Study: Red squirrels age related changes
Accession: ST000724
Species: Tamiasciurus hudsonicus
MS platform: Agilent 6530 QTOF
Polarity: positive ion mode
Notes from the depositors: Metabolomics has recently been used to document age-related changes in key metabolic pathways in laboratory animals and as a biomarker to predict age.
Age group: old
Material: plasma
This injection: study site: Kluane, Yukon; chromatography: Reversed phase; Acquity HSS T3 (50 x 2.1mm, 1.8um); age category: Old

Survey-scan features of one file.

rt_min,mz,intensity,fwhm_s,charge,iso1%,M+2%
16.60,141.959,4.2e4,693,-,-,-
16.64,409.164,2.1e4,5,1,27,-
16.83,175.112,7.4e4,5,1,13,2
17.47,333.169,1.9e4,5,1,20,-
17.54,195.102,2.9e5,5,1,12,1
17.54,167.070,3.8e4,5,1,10,2
17.61,386.291,2.2e4,5,1,25,4
17.98,291.157,4.0e4,5,1,17,-
18.04,815.085,7.4e4,6,2,81,-
18.04,814.836,4.3e4,6,-,-,-
18.04,815.335,7.7e4,6,2,50,-
18.15,239.163,4.2e4,5,1,15,-
18.32,235.134,2.2e4,5,1,14,-
18.33,337.106,4.6e4,5,1,19,3
18.33,289.142,3.1e4,5,1,16,-
18.34,239.162,2.6e4,5,1,14,-
18.46,616.178,8.6e4,5,1,39,9
18.53,538.281,4.1e4,8,1,31,11
18.54,498.290,6.3e4,8,1,30,10
18.54,554.247,2.2e4,9,1,33,11
18.55,480.279,3.3e4,8,-,-,-
18.59,459.200,3.2e4,5,-,-,-
18.60,437.197,1.3e5,5,1,27,5
18.60,415.213,1.0e5,5,1,26,5
18.60,432.239,4.7e4,5,1,28,5
18.92,358.296,2.0e4,5,1,26,3
19.02,135.118,4.1e4,5,1,12,-
19.03,249.184,2.0e5,5,1,14,2
19.03,191.180,9.0e4,5,1,16,-
19.03,209.191,6.6e4,5,1,16,-
19.03,223.206,5.3e4,5,1,16,-
19.03,153.128,3.6e4,5,1,10,-
19.28,209.191,5.9e4,5,1,15,-
19.28,153.128,3.3e4,5,1,12,3
19.29,249.184,1.9e5,5,1,15,-
19.29,191.180,8.0e4,5,1,15,1
19.29,223.206,4.6e4,5,1,17,-
19.29,135.117,3.8e4,5,1,11,-
19.43,461.216,3.4e4,5,1,25,6
19.44,418.317,6.1e4,5,1,25,5
19.69,445.333,7.1e4,5,1,31,6
19.69,503.336,5.3e4,5,1,30,6
19.77,331.189,3.8e4,5,1,21,-
19.85,235.170,2.0e4,5,1,19,-
20.03,481.354,5.8e5,5,1,32,6
20.03,503.336,2.3e5,5,1,30,6
20.03,983.680,1.3e5,4,1,62,20
20.04,565.306,2.8e4,6,1,31,10
20.14,333.205,2.6e4,5,1,21,-
20.20,281.174,2.6e4,4,1,17,-
20.25,263.163,5.8e4,5,1,15,-
20.25,335.220,3.1e4,6,1,20,-
20.30,84.960,3.6e4,444,-,-,-
20.54,421.221,2.5e4,5,1,26,-
20.62,365.137,2.3e4,8,1,22,-
20.80,125.987,9.9e4,444,-,-,-
20.80,301.142,1.0e5,5,1,17,3
20.80,279.162,2.4e4,5,1,18,-
20.86,289.156,2.0e4,4,1,15,-
20.88,335.127,5.3e4,5,1,21,4
20.89,339.251,3.5e4,4,1,24,-
20.96,301.142,1.3e5,5,1,17,2
20.96,279.163,2.9e4,3,-,-,-
21.07,515.372,1.0e5,4,1,32,7
21.07,457.369,4.6e4,4,1,31,6
21.18,970.703,2.7e4,4,-,-,-
21.18,970.936,2.4e4,4,-,-,-
21.25,293.209,2.1e4,6,1,18,-
21.27,356.280,5.6e4,4,-,-,-
21.29,265.178,3.8e4,4,1,16,-
21.30,339.252,7.7e4,4,1,19,3
21.38,657.397,2.5e4,4,1,38,11
21.41,400.342,3.9e4,4,1,28,6
21.45,293.209,2.1e4,4,-,-,-
21.47,269.210,3.4e4,4,1,15,-
21.49,657.398,3.2e4,4,1,40,11
21.51,141.959,2.3e4,36,-,-,-
21.55,493.362,4.5e4,3,1,27,7
21.58,347.220,7.2e4,5,1,19,-
21.58,349.235,3.7e4,7,1,22,-
21.58,313.235,2.3e4,4,1,18,-
21.59,426.359,2.9e4,3,1,30,9
21.59,325.238,2.2e4,5,1,22,8
21.60,319.225,8.6e4,4,1,22,-
21.60,279.232,6.9e4,3,1,20,5
21.61,317.209,4.8e4,4,1,19,-
21.61,295.225,3.0e4,13,1,21,-
21.65,468.310,9.4e4,4,1,24,5
21.65,490.292,4.4e4,4,1,24,-
21.70,317.209,3.5e4,3,1,21,-
21.71,295.226,5.0e4,4,1,21,-
21.71,335.220,1.5e5,3,1,19,-
21.71,518.324,6.6e4,4,1,29,7
21.71,540.306,3.7e4,3,1,29,-
21.71,277.216,2.2e4,4,1,20,-
21.73,494.324,6.8e4,4,1,26,-
21.73,516.306,3.1e4,3,1,30,-
21.75,429.297,4.5e4,4,1,29,-
21.76,125.986,9.5e4,36,-,-,-
21.76,84.960,3.8e4,36,-,-,-
21.78,143.960,1.9e4,33,-,-,-
21.79,309.205,2.3e5,4,1,17,3
21.79,199.169,2.7e4,3,1,16,-
21.80,319.225,1.0e5,6,1,21,-
21.80,297.242,2.5e4,8,1,23,-
21.83,321.241,2.1e5,4,1,19,4
21.83,380.257,1.2e5,4,1,21,4
21.83,343.224,7.1e4,3,1,22,-
21.83,303.232,2.6e4,3,-,-,-
21.84,542.326,2.0e5,3,1,30,6
21.84,564.308,1.3e5,3,1,33,7
21.84,280.159,9.4e4,4,1,16,2
21.84,339.159,7.0e4,5,1,19,-
21.84,239.133,4.2e4,5,1,13,-
21.84,281.247,3.5e4,6,-,-,-
21.84,439.311,3.3e4,4,1,26,-
21.84,341.162,2.7e4,3,-,-,-
21.84,327.152,2.6e4,5,1,24,-
21.84,296.131,2.0e4,5,1,20,-
21.84,285.138,2.0e4,5,-,-,-
21.84,298.134,1.9e4,5,1,23,41
21.85,347.221,4.9e4,4,1,21,-
21.86,513.356,1.6e5,3,1,31,6
21.86,385.203,1.3e5,3,1,20,8
21.86,540.307,3.3e5,4,1,27,-
21.86,363.221,6.7e4,3,1,21,-
21.87,518.325,6.0e5,4,1,29,6
21.87,278.640,5.7e4,4,2,30,-
21.87,482.325,3.1e4,4,1,29,6
21.90,266.640,4.1e4,5,2,29,-
21.90,428.374,2.6e4,3,-,-,-
21.91,494.326,6.4e5,4,1,26,5
21.91,516.308,3.2e5,4,1,26,-
21.91,476.278,4.1e4,4,1,27,6
21.92,401.198,4.8e5,3,1,19,7
21.92,379.216,2.4e5,3,-,-,-
21.92,779.406,1.4e5,3,1,42,18
21.92,396.243,8.8e4,3,1,22,-
21.92,380.227,4.9e4,2,1,38,-
21.92,417.165,2.8e4,4,1,20,10
21.95,373.236,2.1e4,4,1,22,-
21.96,431.317,2.3e4,3,1,33,-
21.99,499.377,3.9e4,3,1,33,-
22.01,542.323,4.8e5,4,1,28,-
22.01,279.648,1.0e5,4,2,28,-
22.01,520.341,1.4e6,3,1,30,6
22.01,539.313,3.5e4,3,2,65,-
22.01,288.634,2.0e4,4,-,-,-
22.04,544.341,3.9e5,3,1,30,5
22.04,482.326,2.7e5,3,1,26,5
22.04,566.323,1.1e5,4,1,31,-
22.04,478.294,1.1e5,4,1,25,5
22.04,504.307,9.9e4,4,1,26,5
22.04,291.648,2.8e4,4,2,31,-
22.04,260.640,2.1e4,4,2,26,-
22.04,500.277,2.0e4,4,-,-,-
22.05,568.340,7.3e4,3,1,30,8
22.05,619.421,5.9e4,3,1,40,9
22.05,590.323,2.6e4,3,1,34,11
22.05,382.273,2.2e4,4,1,22,-
22.05,601.410,2.1e4,4,1,40,12
22.06,641.404,2.5e5,4,1,39,10
22.06,502.295,9.1e4,3,1,28,-
22.06,385.293,2.4e4,5,1,23,-
22.06,524.279,2.0e4,4,1,27,-
22.07,526.295,3.2e4,3,1,30,9
22.09,416.375,7.7e4,3,1,26,5
22.09,143.960,2.6e4,14,-,-,-
22.09,184.986,2.4e4,14,1,8,38
22.10,321.241,1.8e5,2,1,19,-
22.10,429.320,9.8e4,5,1,24,5
22.10,281.248,3.9e4,3,1,21,-
22.10,337.236,3.7e4,3,1,21,6
22.11,473.347,1.1e5,4,1,25,6
22.11,468.391,2.6e4,4,1,30,7
22.11,299.259,2.1e4,3,-,-,-
22.11,279.648,1.0e5,3,2,30,-
22.11,517.372,5.8e4,5,-,-,-
22.12,542.323,6.3e5,5,1,29,-
22.12,539.313,8.0e4,3,2,59,-
22.12,663.430,2.5e4,3,1,37,11
22.12,288.634,2.3e4,3,2,32,-
22.13,798.978,3.5e4,3,2,83,-
22.13,548.300,2.7e4,4,2,40,-
22.14,520.341,3.5e6,4,1,31,6
22.16,544.341,9.1e5,4,1,31,6
22.16,568.341,1.5e5,4,1,32,7
22.16,283.263,6.4e4,4,1,20,-
22.16,551.313,1.9e4,5,2,59,-
22.16,566.323,1.1e5,5,1,31,-
22.16,323.256,7.7e4,8,1,19,3
22.16,997.626,7.2e4,3,1,56,-
22.16,561.396,2.0e4,5,1,35,-
22.16,590.322,2.0e4,5,1,34,-
22.17,478.294,2.7e5,3,1,25,5
22.18,502.294,1.4e5,3,1,26,5
22.18,526.294,6.0e4,3,-,-,-
22.18,500.276,3.7e4,4,1,27,-
22.18,973.625,2.4e4,3,1,56,19
22.19,496.341,1.4e6,3,1,28,5
